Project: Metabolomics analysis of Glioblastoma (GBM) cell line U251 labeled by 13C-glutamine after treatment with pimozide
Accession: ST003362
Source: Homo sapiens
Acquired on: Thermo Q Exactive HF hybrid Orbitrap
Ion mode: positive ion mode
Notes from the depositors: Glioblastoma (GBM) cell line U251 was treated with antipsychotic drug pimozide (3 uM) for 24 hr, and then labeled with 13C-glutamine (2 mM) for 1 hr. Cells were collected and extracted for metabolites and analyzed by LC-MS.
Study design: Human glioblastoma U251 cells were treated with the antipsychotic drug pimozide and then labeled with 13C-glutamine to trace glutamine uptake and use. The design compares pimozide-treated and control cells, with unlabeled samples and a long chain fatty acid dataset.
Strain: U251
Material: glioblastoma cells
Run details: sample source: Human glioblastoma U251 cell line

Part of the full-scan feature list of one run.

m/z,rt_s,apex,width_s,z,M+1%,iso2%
433.003,421,5.9e5,9,-,-,-
159.967,421,2.0e5,4,-,-,-
623.952,421,1.6e5,1,-,-,-
338.990,422,1.4e5,4,-,-,-
153.063,423,1.7e5,29,-,-,-
270.001,423,2.7e5,4,1,19,-
144.982,424,1.8e5,5,-,-,-
155.042,424,1.6e5,3,-,-,-
177.024,425,2.0e5,3,-,-,-
380.111,425,1.5e5,3,-,-,-
402.093,425,1.4e5,2,-,-,-
133.060,425,1.6e5,3,-,-,-
206.040,426,3.8e5,3,-,-,-
291.021,426,3.3e5,3,-,-,-
247.057,426,5.9e5,3,1,5,-
269.039,426,4.8e5,3,1,6,-
228.022,426,2.4e5,2,-,-,-
162.076,426,8.4e5,3,1,8,-
184.058,426,1.9e5,2,-,-,-
144.065,426,2.1e5,3,-,-,-
118.061,426,1.7e5,3,-,-,-
178.071,427,1.5e5,4,-,-,-
569.975,427,1.4e5,4,-,-,-
135.977,428,4.5e5,3,-,-,-
187.990,428,3.3e5,3,-,-,-
285.967,428,2.6e5,3,-,-,-
271.951,428,2.1e5,3,-,-,-
284.009,428,1.1e6,3,-,-,-
351.996,428,5.2e5,3,-,-,-
419.984,428,4.9e5,3,-,-,-
433.999,428,3.4e5,3,-,-,-
299.020,428,2.7e5,2,-,-,-
524.028,428,2.5e5,3,-,-,-
501.987,428,2.5e5,3,1,31,-
285.003,428,2.4e5,2,-,-,-
366.011,428,2.2e5,3,-,-,-
516.002,428,1.3e5,3,-,-,-
217.017,428,2.0e5,2,-,-,-
390.010,428,1.3e5,3,-,-,-
202.006,428,6.0e5,3,-,-,-
